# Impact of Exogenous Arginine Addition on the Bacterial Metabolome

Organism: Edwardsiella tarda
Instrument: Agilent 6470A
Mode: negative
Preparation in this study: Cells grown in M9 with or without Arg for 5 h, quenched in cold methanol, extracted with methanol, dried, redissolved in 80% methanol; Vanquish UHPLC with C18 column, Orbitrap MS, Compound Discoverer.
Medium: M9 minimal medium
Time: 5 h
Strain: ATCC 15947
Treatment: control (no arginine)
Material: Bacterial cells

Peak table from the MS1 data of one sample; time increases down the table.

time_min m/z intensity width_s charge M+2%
11.27 659.2793 1.3e6 12 - -
11.27 113.0070 1.2e6 15 - -
11.27 657.5054 1.1e6 4 1 -
11.27 725.4938 7.8e5 4 1 -
11.27 505.1846 5.6e5 6 - -
11.28 383.1891 3.3e6 4 1 -
11.28 329.2692 3.0e6 5 1 -
11.28 412.1917 1.6e6 5 1 -
11.28 181.9754 8.2e5 53 - -
11.28 341.2221 7.8e5 5 - -
11.28 827.1649 7.4e5 6 1 -
11.29 397.2439 1.1e6 5 1 -
11.29 549.1965 9.0e5 7 1 -
11.29 617.1842 7.7e5 7 1 -
11.30 413.2216 2.2e6 6 1 -
11.30 481.2089 1.1e6 6 1 -
11.30 115.8976 8.9e5 8 - -
11.30 130.9166 7.2e5 4 - -
11.30 465.2312 6.6e5 7 - -
11.33 634.4454 2.2e6 5 1 -
11.33 622.3150 1.6e6 11 1 -
11.33 723.5356 7.9e5 16 - -
11.33 130.9372 5.6e5 11 - -
11.34 566.9029 6.8e5 12 - -
11.34 115.9145 5.8e5 5 - -
11.35 688.4928 2.4e6 8 - -
11.35 430.9275 1.3e6 11 1 -
11.36 362.9405 3.9e6 13 1 14
11.36 718.8563 1.5e6 10 - -
11.36 115.9426 1.0e6 8 - -
11.36 130.9704 8.3e5 11 - -
11.36 786.8441 8.1e5 8 - -
11.36 498.9151 7.9e5 16 1 -
11.37 112.9892 1.3e6 8 - -
11.37 130.9489 9.0e5 15 - -
11.38 294.9529 3.3e6 17 1 17
11.38 689.4959 1.0e6 8 1 -
11.38 431.3372 8.5e5 4 - -
11.38 396.8906 6.6e5 59 - -
11.39 226.9653 4.3e6 34 - -
11.41 582.8804 4.7e6 11 - -
11.41 650.8682 2.5e6 10 - -
11.41 504.8646 8.3e5 22 - -
11.41 228.9629 7.2e5 29 - -
11.42 464.8632 1.1e6 23 - -
11.42 780.8271 8.7e5 14 - -
11.42 420.9066 7.0e5 16 - -
11.42 572.8515 6.6e5 26 - -
11.44 115.9146 5.8e5 8 - -
11.45 227.9659 5.8e5 32 - -
11.45 131.9505 5.6e5 17 - -
11.46 352.9196 7.6e5 25 - -
11.46 380.9231 6.5e5 22 - -
11.48 712.8394 1.8e6 13 - -
11.48 311.9339 1.4e6 30 - -
11.48 492.8983 1.2e6 21 - -
11.48 560.8858 7.8e5 18 1 -
11.48 130.9165 7.4e5 3 - -
11.48 284.9315 7.4e5 29 - -
11.48 577.8667 7.0e5 18 - -
11.48 532.8502 5.7e5 19 - -
11.49 644.8512 3.3e6 19 - -
11.49 115.9244 1.4e6 13 - -
11.49 144.9980 1.1e6 36 - -
11.50 312.9350 5.8e5 28 - -
11.51 115.9216 5.5e6 5 - -
11.53 431.3373 4.6e6 4 1 -
11.53 424.9109 1.9e6 26 1 27
11.53 444.8808 8.9e5 25 - -
11.53 511.3033 8.3e5 10 - -
11.53 842.7980 6.7e5 16 - -
11.53 550.8645 6.1e5 21 - -
11.54 403.5550 2.9e6 27 2 -
11.54 356.9234 2.1e6 28 - -
11.54 115.8963 1.1e6 14 - -
11.54 244.9473 8.4e5 33 - -
11.54 622.8564 7.1e5 22 - -
11.55 706.8223 2.6e6 18 1 -
11.55 774.8101 1.4e6 16 - -
11.56 638.8344 4.8e6 23 1 9
11.56 554.8690 1.2e6 24 - -
11.56 482.8767 9.3e5 26 - -
11.57 161.9471 3.3e6 21 - -
11.58 414.8895 1.4e6 28 - -
11.58 633.1974 7.7e5 33 - -
11.58 612.8346 7.6e5 24 - -
11.58 130.9720 6.8e5 6 - -
11.58 310.9395 5.9e5 19 - -
11.60 438.8629 6.1e5 22 - -
11.61 660.4616 1.0e6 8 1 -
11.61 836.7805 7.0e5 17 - -
11.62 986.5588 1.8e6 23 1 -
11.62 571.8498 9.0e5 22 - -
11.63 441.8916 1.5e6 25 - -
11.63 486.8813 1.2e6 27 - -
11.63 476.8596 8.6e5 27 - -
11.64 632.8172 1.9e6 24 1 -
11.64 174.9121 1.7e6 15 - -
11.64 278.9144 1.7e6 29 - -
11.64 418.8941 1.4e6 28 - -
11.64 768.7930 1.2e6 21 - -
11.64 174.9463 1.2e6 31 - -
11.64 592.3635 8.7e5 28 1 -
11.64 259.8718 8.3e5 13 - -
11.64 544.8468 7.5e5 25 - -
11.64 631.4346 5.6e5 22 - -
11.65 700.8049 2.0e6 22 - -
11.65 314.9235 5.6e5 30 - -
11.66 1007.5370 6.4e5 22 - -
11.67 1011.5713 2.3e6 27 1 21
11.67 408.8726 7.0e5 24 - -
11.67 506.8501 5.6e5 21 - -
11.68 174.9519 4.0e6 14 - -
11.68 985.5554 3.5e6 23 - -
11.68 373.9042 1.6e6 27 - -
11.68 346.9021 1.0e6 27 - -
11.69 174.9145 1.5e6 20 - -
11.73 217.9517 7.9e5 27 - -
11.74 565.2091 1.6e6 34 - -
11.76 512.2881 2.3e6 20 2 -
11.76 174.9987 1.7e6 5 - -
11.76 999.5707 1.0e6 16 - -
11.76 291.9060 7.3e5 18 - -
11.77 394.8904 3.4e6 11 - -
11.77 456.8613 3.0e6 20 1 -
11.77 524.8483 1.8e6 21 - -
11.77 586.8188 1.5e6 20 - -
11.77 654.8073 9.3e5 19 - -
11.77 592.8370 8.3e5 21 - -
11.77 462.8790 6.6e5 28 - -
11.77 472.8317 6.5e5 10 - -
11.77 207.9667 6.1e5 17 - -
11.78 518.8311 1.6e6 19 - -
11.78 318.8903 5.6e5 18 - -
11.79 591.2916 3.2e6 8 1 -
11.79 653.2624 1.8e6 8 1 -
11.79 1025.5868 7.1e5 22 1 -
11.79 721.2504 6.0e5 8 - -
11.79 659.2798 5.9e5 7 - -
11.80 174.9481 1.4e6 10 - -
11.80 174.2655 5.7e5 22 - -
11.80 175.6491 5.5e5 9 - -
11.81 499.2805 2.5e6 17 2 -
11.81 659.4659 6.2e5 15 - -
11.90 661.2289 4.8e6 7 1 10
11.90 115.8208 3.8e6 7 - -
11.90 599.2581 3.3e6 7 1 -
11.90 563.2075 2.9e6 7 - -
11.90 547.2347 2.0e6 7 1 -
11.90 677.1939 1.5e6 7 1 28
11.90 729.2169 1.5e6 7 1 -
11.90 723.1997 9.2e5 6 - -
11.90 615.2228 8.9e5 6 - -
11.90 511.3029 8.6e5 7 - -
11.90 791.1873 7.0e5 7 - -
11.90 745.1826 6.3e5 6 - -
11.90 464.4768 5.7e5 5 - -
11.90 577.2627 5.7e5 6 - -
11.91 115.8234 1.7e6 6 - -
11.92 667.2463 8.0e5 7 - -
11.92 617.2171 7.3e5 7 - -
11.96 115.9436 6.5e5 5 - -
